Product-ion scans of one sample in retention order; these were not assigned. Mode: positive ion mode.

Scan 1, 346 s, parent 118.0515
76.9103 149
94.9151 36
103.9202 56
112.9179 64
115.9269 41
118.0529 999

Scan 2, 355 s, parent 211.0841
85.0772 83
86.0713 123
98.0248 135
114.0590 73
138.0706 60
138.0889 80
149.0545 83
154.0290 148
166.0406 38
166.0778 65
211.0854 999

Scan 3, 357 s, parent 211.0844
86.0718 164
98.0343 82
99.0255 49
100.9592 45
127.0502 43
137.0574 47
140.1079 43
141.9264 39
169.0345 53
176.9042 65
178.0590 49
183.0995 76
194.0596 33
211.0827 999

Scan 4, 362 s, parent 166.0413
84.9355 366
103.0283 89
107.0111 62
120.0490 999
120.9518 103
121.0503 107
124.0554 250
125.9302 156
125.9543 71
136.9967 103
137.0717 138
141.9225 143
142.9256 98
143.9572 232
148.0505 58
150.0205 89
153.9167 116
166.0398 232

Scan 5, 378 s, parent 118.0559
76.9168 206
94.9175 174
106.9217 48
112.9235 45
118.0554 999

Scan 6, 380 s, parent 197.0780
122.8646 85
123.0566 94
141.9477 94
151.0934 85
154.0202 62
155.0354 103
163.0095 98
167.9284 54
169.0909 112
197.0775 999

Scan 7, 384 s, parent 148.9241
110.0430 54
115.9349 41
116.9434 451
118.9255 67
126.9359 54
135.9348 67
136.9382 87
147.0555 74
148.9230 999

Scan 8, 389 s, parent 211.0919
86.0766 187
114.0632 47
122.0493 56
153.0193 54
153.0901 70
154.0369 47
155.1171 105
183.1091 51
196.0660 56
211.0944 999

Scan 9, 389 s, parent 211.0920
86.0761 209
98.0340 136
114.0642 141
183.1031 150
184.1107 35
211.0898 999

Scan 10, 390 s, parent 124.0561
79.0342 63
102.9278 63
106.0467 153
107.0349 87
124.0573 999

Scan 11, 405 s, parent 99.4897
74.9194 95
87.9809 149
96.8576 103
96.9863 999
97.1019 72
97.1188 54

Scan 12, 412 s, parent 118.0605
76.9172 195
93.9379 39
94.9207 97
103.9307 43
112.9315 41
118.0592 999

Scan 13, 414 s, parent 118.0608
76.9034 80
76.9171 207
104.9027 66
112.9292 193
112.9980 68
118.0598 999

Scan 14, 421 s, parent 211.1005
86.0788 107
107.0666 42
110.0540 53
138.0952 29
140.0184 31
154.0376 77
183.1174 149
194.0792 42
211.1005 999

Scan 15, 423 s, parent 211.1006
86.0781 82
98.0424 75
113.8452 78
114.0685 97
138.0968 97
154.0404 67
155.0448 56
185.0789 119
185.1036 71
193.0839 97
194.0029 78
211.1016 999

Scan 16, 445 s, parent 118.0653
76.9193 176
78.9178 48
87.9895 77
94.9298 120
104.9173 67
105.9060 56
112.9169 59
112.9360 77
118.0670 999

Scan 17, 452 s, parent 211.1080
86.0833 225
99.0613 74
154.0475 145
155.1252 68
168.0536 176
183.1191 159
204.9662 60
209.0896 85
211.1098 999

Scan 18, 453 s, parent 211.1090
86.0842 230
98.0459 67
99.0417 53
102.9317 51
113.0659 53
122.0449 53
138.1034 166
152.0978 101
185.1220 56
211.1113 999

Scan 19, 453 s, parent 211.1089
83.0584 95
86.0819 281
94.9368 91
114.0720 104
123.0366 132
123.0650 64
125.0500 164
138.1061 136
140.1175 50
154.0558 95
156.1334 91
156.1537 59
166.0919 123
211.1115 999

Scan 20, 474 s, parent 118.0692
94.9330 116
110.9518 64
112.9395 58
118.0694 999

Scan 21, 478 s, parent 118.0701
76.9242 51
94.9274 55
112.9411 153
118.0696 999

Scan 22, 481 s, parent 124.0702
82.0548 31
83.0419 31
106.0582 114
107.0480 27
124.0703 999

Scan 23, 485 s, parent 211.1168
86.0845 203
97.0876 58
105.0199 68
114.0725 34
154.0562 46
155.1308 38
165.0677 58
183.1240 22
209.0855 22
211.1168 999

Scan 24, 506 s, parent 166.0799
93.0630 96
103.0431 74
120.0704 305
121.0631 87
123.0428 118
123.0784 83
124.0377 74
124.0736 999
125.0493 153
125.0675 175
126.1128 100
130.9367 87
139.0645 109
148.0709 144
160.9484 92
166.0801 611

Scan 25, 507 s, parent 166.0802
109.9031 53
117.9457 120
120.0627 322
122.0558 86
122.0735 86
124.0250 86
124.0747 999
148.0709 255
149.0601 207
150.0533 130

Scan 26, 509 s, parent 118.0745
75.9272 53
92.9379 62
118.0744 999

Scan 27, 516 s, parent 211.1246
86.0880 232
114.0815 141
119.0482 132
135.1124 118
141.1418 109
151.0571 123
153.0794 91
155.1469 272
170.0719 100
183.1379 95
194.0957 118
211.1208 999

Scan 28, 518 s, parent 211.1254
86.0487 61
86.0873 81
109.0635 71
114.0820 69
138.1174 37
150.0483 71
154.0641 115
168.0439 56
168.0683 147
169.0852 52
183.1306 44
184.1321 83
211.1243 999

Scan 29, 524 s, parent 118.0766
94.9413 94
104.9222 112
118.0753 999

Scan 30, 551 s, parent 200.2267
80.9432 49
82.9396 34
111.0469 86
114.9766 59
124.0630 59
132.9369 49
133.9680 40
140.1373 62
143.0635 74
162.0930 59
163.0770 65
188.0508 77
195.9827 71
200.2278 999

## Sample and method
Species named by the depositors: Escherichia coli
MS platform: maXis 4G
Study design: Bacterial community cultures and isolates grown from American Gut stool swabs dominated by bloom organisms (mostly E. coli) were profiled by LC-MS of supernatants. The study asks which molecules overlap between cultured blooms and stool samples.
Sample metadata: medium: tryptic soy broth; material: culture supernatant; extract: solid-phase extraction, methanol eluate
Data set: AMG Bloom Attack
